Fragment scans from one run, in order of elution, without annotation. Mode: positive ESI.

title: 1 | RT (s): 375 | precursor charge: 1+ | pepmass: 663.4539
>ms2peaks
[55.028, 4%]  [57.071, 20%]  [147.117, 2%]  [220.847, 2%]  [251.048, 3%]  [307.109, 1%]
[327.078, 35%]  [383.084, 1%]  [383.140, 43%]  [439.203, 62%]  [495.265, 100%]  [551.328, 38%]
[551.425, 2%]  [607.392, 9%]  [663.447, 1%]
//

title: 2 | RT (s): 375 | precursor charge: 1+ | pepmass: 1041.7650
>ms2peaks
[80.893, 4%]  [199.062, 4%]  [220.001, 14%]  [220.023, 7%]  [248.014, 3%]  [258.131, 4%]
[283.716, 4%]  [303.330, 4%]  [379.319, 15%]  [486.696, 4%]  [685.436, 100%]  [708.270, 5%]
//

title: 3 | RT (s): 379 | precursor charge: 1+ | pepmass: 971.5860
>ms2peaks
[85.029, 3%]  [107.951, 4%]  [116.927, 3%]  [219.174, 14%]  [219.250, 11%]  [267.770, 3%]
[336.945, 3%]  [377.375, 3%]  [426.747, 3%]  [677.404, 4%]  [915.521, 5%]  [971.585, 100%]
//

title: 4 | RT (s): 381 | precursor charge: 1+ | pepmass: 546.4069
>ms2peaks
[57.071, 12%]  [74.097, 100%]  [249.068, 3%]  [305.130, 9%]  [361.192, 19%]  [417.255, 9%]
[473.319, 3%]
//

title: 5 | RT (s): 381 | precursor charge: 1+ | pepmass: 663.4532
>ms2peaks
[55.029, 5%]  [55.031, 4%]  [57.071, 18%]  [96.935, 4%]  [104.943, 3%]  [230.963, 3%]
[327.078, 39%]  [383.140, 50%]  [439.203, 59%]  [495.266, 100%]  [551.328, 44%]  [607.390, 12%]
[663.444, 7%]
//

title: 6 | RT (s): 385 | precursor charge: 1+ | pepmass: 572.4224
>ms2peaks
[57.071, 13%]  [74.097, 100%]  [275.083, 2%]  [331.145, 10%]  [387.208, 17%]  [443.271, 31%]
[499.334, 9%]
//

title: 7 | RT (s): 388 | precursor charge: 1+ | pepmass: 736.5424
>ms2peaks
[57.071, 15%]  [67.039, 2%]  [74.097, 100%]  [182.818, 2%]  [191.957, 2%]  [303.324, 6%]
[383.140, 3%]  [439.204, 5%]  [495.263, 11%]  [551.325, 7%]  [607.391, 3%]
//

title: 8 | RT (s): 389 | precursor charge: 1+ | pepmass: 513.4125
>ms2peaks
[57.071, 9%]  [159.938, 4%]  [237.164, 5%]  [289.098, 9%]  [345.161, 17%]  [401.224, 16%]
[457.286, 25%]  [508.452, 5%]  [513.413, 100%]
//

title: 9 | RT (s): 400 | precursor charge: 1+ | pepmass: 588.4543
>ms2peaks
[55.057, 5%]  [57.071, 15%]  [67.047, 5%]  [74.097, 100%]  [75.902, 5%]  [137.121, 5%]
[152.131, 6%]  [219.844, 25%]  [291.116, 9%]  [328.662, 6%]  [347.176, 18%]  [403.239, 43%]
[459.303, 20%]
//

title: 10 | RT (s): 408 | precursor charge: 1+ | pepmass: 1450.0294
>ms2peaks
[101.023, 2%]  [121.101, 2%]  [127.039, 2%]  [135.116, 1%]  [135.902, 1%]  [185.040, 1%]
[243.084, 2%]  [303.326, 3%]  [311.258, 4%]  [313.274, 2%]  [467.263, 8%]  [495.293, 27%]
[497.308, 16%]  [723.501, 91%]  [723.624, 2%]  [749.517, 100%]  [749.645, 2%]  [749.673, 3%]
[1086.432, 1%]
//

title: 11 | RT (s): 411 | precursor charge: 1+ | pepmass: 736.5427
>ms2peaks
[57.071, 19%]  [68.950, 5%]  [74.097, 100%]  [303.322, 5%]  [345.162, 10%]  [439.205, 9%]
[495.266, 24%]  [551.329, 37%]  [607.395, 28%]  [663.452, 31%]
//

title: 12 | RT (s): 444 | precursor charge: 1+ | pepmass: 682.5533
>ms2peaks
[57.071, 10%]  [74.097, 100%]  [91.066, 4%]  [106.969, 4%]  [159.021, 8%]  [215.082, 12%]
[406.700, 5%]  [493.065, 4%]  [522.774, 5%]
//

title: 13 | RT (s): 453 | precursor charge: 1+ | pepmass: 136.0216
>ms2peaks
[95.061, 6%]  [96.069, 8%]  [109.076, 10%]  [136.022, 100%]
//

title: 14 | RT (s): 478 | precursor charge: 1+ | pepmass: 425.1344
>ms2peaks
[87.861, 6%]  [124.035, 5%]  [196.982, 5%]  [219.146, 13%]  [219.169, 21%]  [219.203, 6%]
[293.217, 6%]  [303.319, 7%]  [357.147, 100%]  [363.261, 7%]
//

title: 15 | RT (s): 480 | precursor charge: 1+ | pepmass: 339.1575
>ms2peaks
[96.865, 5%]  [130.950, 5%]  [142.938, 100%]  [170.074, 5%]  [303.320, 11%]  [339.159, 49%]
//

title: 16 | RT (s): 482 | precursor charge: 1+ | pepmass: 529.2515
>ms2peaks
[81.070, 2%]  [102.035, 2%]  [124.937, 11%]  [198.974, 100%]  [216.985, 4%]  [437.204, 81%]
[465.232, 3%]  [529.254, 18%]
//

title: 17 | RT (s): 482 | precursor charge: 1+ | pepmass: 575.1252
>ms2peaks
[87.971, 4%]  [101.882, 5%]  [125.157, 4%]  [218.147, 32%]  [303.334, 7%]  [371.162, 100%]
[439.149, 11%]
//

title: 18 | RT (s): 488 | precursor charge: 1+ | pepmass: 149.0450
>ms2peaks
[57.958, 17%]  [73.047, 34%]  [75.027, 28%]  [91.058, 100%]  [93.037, 41%]  [110.124, 18%]
[121.028, 57%]  [128.880, 20%]  [149.045, 65%]
//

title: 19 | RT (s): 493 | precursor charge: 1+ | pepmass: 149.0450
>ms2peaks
[73.047, 35%]  [75.027, 20%]  [85.076, 17%]  [91.058, 100%]  [93.037, 44%]  [121.029, 32%]
[149.045, 54%]
//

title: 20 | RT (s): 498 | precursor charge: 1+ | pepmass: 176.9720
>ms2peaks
[55.935, 5%]  [56.965, 29%]  [58.066, 8%]  [59.050, 14%]  [79.956, 4%]  [84.960, 5%]
[98.976, 3%]  [100.992, 6%]  [119.002, 5%]  [128.951, 8%]  [131.001, 21%]  [131.085, 5%]
[135.925, 4%]  [146.961, 6%]  [149.012, 100%]  [153.937, 9%]  [154.029, 63%]  [159.117, 6%]
[167.023, 34%]  [172.029, 4%]
//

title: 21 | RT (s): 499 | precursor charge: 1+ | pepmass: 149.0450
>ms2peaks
[59.023, 13%]  [73.047, 42%]  [75.027, 22%]  [91.058, 100%]  [93.037, 44%]  [115.970, 18%]
[121.028, 30%]  [142.054, 15%]  [149.045, 75%]
//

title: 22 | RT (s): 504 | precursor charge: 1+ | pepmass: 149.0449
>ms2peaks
[65.039, 20%]  [67.995, 14%]  [72.938, 19%]  [73.047, 44%]  [75.027, 35%]  [91.058, 100%]
[93.037, 44%]  [107.907, 21%]  [113.964, 17%]  [115.970, 26%]  [121.029, 33%]  [121.039, 14%]
[141.817, 16%]  [149.045, 60%]
//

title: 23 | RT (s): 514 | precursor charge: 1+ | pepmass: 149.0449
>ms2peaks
[66.981, 11%]  [72.938, 13%]  [73.048, 29%]  [75.027, 25%]  [79.949, 16%]  [91.058, 100%]
[93.037, 40%]  [107.906, 15%]  [115.970, 51%]  [121.029, 23%]  [121.039, 13%]  [138.986, 21%]
[149.045, 68%]
//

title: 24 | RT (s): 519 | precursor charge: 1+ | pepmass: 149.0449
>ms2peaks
[58.927, 12%]  [59.023, 14%]  [73.047, 57%]  [75.027, 34%]  [79.949, 17%]  [91.058, 100%]
[93.037, 52%]  [115.970, 55%]  [121.029, 22%]  [149.045, 72%]
//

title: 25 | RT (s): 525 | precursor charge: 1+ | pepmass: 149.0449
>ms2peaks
[73.047, 34%]  [75.027, 35%]  [79.949, 14%]  [91.058, 100%]  [93.037, 48%]  [115.970, 41%]
[121.029, 22%]  [149.045, 63%]
//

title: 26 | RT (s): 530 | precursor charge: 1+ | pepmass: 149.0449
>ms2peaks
[73.048, 65%]  [75.027, 37%]  [79.950, 12%]  [91.058, 100%]  [93.037, 70%]  [115.970, 45%]
[116.966, 22%]  [121.029, 28%]  [138.986, 16%]  [149.045, 74%]
//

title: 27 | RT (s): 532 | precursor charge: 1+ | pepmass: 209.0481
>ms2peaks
[123.023, 23%]  [135.023, 45%]  [153.033, 21%]  [173.039, 12%]  [185.927, 19%]  [186.935, 9%]
[203.939, 100%]
//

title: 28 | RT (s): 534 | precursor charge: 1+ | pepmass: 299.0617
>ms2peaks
[136.003, 4%]  [220.784, 5%]  [220.814, 13%]  [236.206, 5%]  [268.999, 7%]  [281.051, 5%]
[283.030, 15%]  [285.029, 17%]  [299.062, 100%]
//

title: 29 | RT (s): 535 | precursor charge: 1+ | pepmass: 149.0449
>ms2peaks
[73.047, 39%]  [73.916, 11%]  [75.027, 20%]  [91.058, 100%]  [93.037, 43%]  [107.907, 13%]
[115.970, 32%]  [116.967, 16%]  [121.028, 44%]  [121.039, 14%]  [128.865, 12%]  [138.986, 10%]
[149.045, 68%]
//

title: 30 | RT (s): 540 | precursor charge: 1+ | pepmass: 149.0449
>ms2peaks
[73.047, 50%]  [75.027, 28%]  [91.058, 100%]  [93.037, 50%]  [107.906, 15%]  [115.970, 33%]
[116.966, 18%]  [121.029, 24%]  [149.045, 79%]
//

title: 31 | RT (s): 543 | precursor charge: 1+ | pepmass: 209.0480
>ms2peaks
[52.057, 9%]  [70.978, 9%]  [74.018, 8%]  [123.023, 37%]  [133.006, 11%]  [135.023, 91%]
[153.034, 36%]  [161.039, 14%]  [173.039, 35%]  [185.927, 34%]  [203.938, 100%]
//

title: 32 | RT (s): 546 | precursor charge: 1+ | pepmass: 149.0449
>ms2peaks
[60.995, 8%]  [73.047, 36%]  [75.027, 33%]  [79.922, 9%]  [79.949, 10%]  [91.058, 100%]
[93.037, 39%]  [115.970, 31%]  [116.966, 10%]  [121.028, 18%]  [138.985, 14%]  [149.045, 52%]
//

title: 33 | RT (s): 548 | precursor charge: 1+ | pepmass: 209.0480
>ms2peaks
[55.057, 10%]  [123.023, 52%]  [135.023, 95%]  [147.023, 16%]  [153.034, 36%]  [173.039, 34%]
[185.927, 16%]  [203.939, 100%]
//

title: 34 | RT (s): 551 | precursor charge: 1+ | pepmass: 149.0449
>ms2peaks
[51.952, 10%]  [65.039, 15%]  [73.047, 55%]  [75.027, 33%]  [84.080, 10%]  [91.058, 100%]
[93.037, 48%]  [115.970, 34%]  [121.029, 21%]  [138.987, 17%]  [149.045, 78%]
//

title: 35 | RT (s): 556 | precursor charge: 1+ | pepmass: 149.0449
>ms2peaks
[73.047, 42%]  [75.027, 38%]  [91.058, 100%]  [93.037, 57%]  [115.970, 38%]  [121.029, 25%]
[136.940, 12%]  [137.930, 14%]  [149.045, 74%]
//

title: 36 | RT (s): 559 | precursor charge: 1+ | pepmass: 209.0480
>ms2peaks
[123.024, 52%]  [135.023, 100%]  [143.965, 13%]  [153.034, 45%]  [173.039, 33%]  [185.927, 20%]
[191.048, 16%]  [203.938, 71%]
//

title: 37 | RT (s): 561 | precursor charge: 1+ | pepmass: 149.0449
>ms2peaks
[73.047, 56%]  [75.027, 32%]  [91.058, 100%]  [93.037, 79%]  [115.970, 31%]  [120.935, 13%]
[121.029, 37%]  [138.985, 19%]  [149.045, 59%]
//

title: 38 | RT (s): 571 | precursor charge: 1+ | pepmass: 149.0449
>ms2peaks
[59.074, 9%]  [73.047, 45%]  [75.027, 30%]  [79.949, 11%]  [82.991, 10%]  [91.058, 100%]
[93.037, 51%]  [115.970, 25%]  [121.028, 28%]  [138.985, 10%]  [149.045, 63%]
//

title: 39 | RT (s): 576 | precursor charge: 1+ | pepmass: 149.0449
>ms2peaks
[73.047, 55%]  [75.027, 42%]  [91.058, 100%]  [93.037, 43%]  [115.970, 19%]  [121.029, 28%]
[121.065, 13%]  [138.986, 23%]  [143.976, 11%]  [149.045, 63%]
//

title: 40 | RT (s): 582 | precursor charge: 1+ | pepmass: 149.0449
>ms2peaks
[58.916, 10%]  [73.047, 48%]  [75.027, 24%]  [76.004, 8%]  [91.058, 100%]  [93.037, 44%]
[95.947, 9%]  [115.970, 22%]  [121.029, 15%]  [121.039, 10%]  [149.045, 58%]
//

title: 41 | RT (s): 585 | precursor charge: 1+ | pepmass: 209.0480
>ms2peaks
[123.023, 45%]  [128.005, 10%]  [135.023, 100%]  [153.033, 34%]  [161.039, 12%]  [173.038, 32%]
[185.927, 17%]  [191.048, 10%]  [203.939, 53%]
//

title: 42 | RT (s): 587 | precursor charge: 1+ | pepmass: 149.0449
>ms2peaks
[73.047, 46%]  [75.027, 18%]  [91.058, 100%]  [93.037, 40%]  [115.111, 11%]  [115.970, 24%]
[121.028, 28%]  [121.064, 10%]  [149.045, 66%]
//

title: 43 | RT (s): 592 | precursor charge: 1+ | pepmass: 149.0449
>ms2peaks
[73.047, 54%]  [75.027, 25%]  [91.058, 100%]  [93.037, 53%]  [115.970, 24%]  [121.028, 25%]
[149.045, 68%]
//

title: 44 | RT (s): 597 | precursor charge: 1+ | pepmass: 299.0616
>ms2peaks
[91.058, 9%]  [128.105, 4%]  [148.029, 4%]  [223.846, 5%]  [283.030, 17%]  [285.028, 25%]
[299.062, 100%]
//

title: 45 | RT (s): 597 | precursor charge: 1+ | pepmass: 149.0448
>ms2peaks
[51.049, 14%]  [73.047, 36%]  [75.027, 19%]  [91.058, 100%]  [93.037, 41%]  [111.045, 13%]
[121.028, 20%]  [149.045, 44%]
//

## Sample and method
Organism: Synechococcus elongatus
Mass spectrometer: Q Exactive HF
Treatment: no protein control
Material: cell extract
Genotype: cutA knockout
Extract: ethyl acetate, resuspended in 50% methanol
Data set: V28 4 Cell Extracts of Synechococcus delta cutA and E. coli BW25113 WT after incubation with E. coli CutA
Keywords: Pulldown, CutA
MassIVE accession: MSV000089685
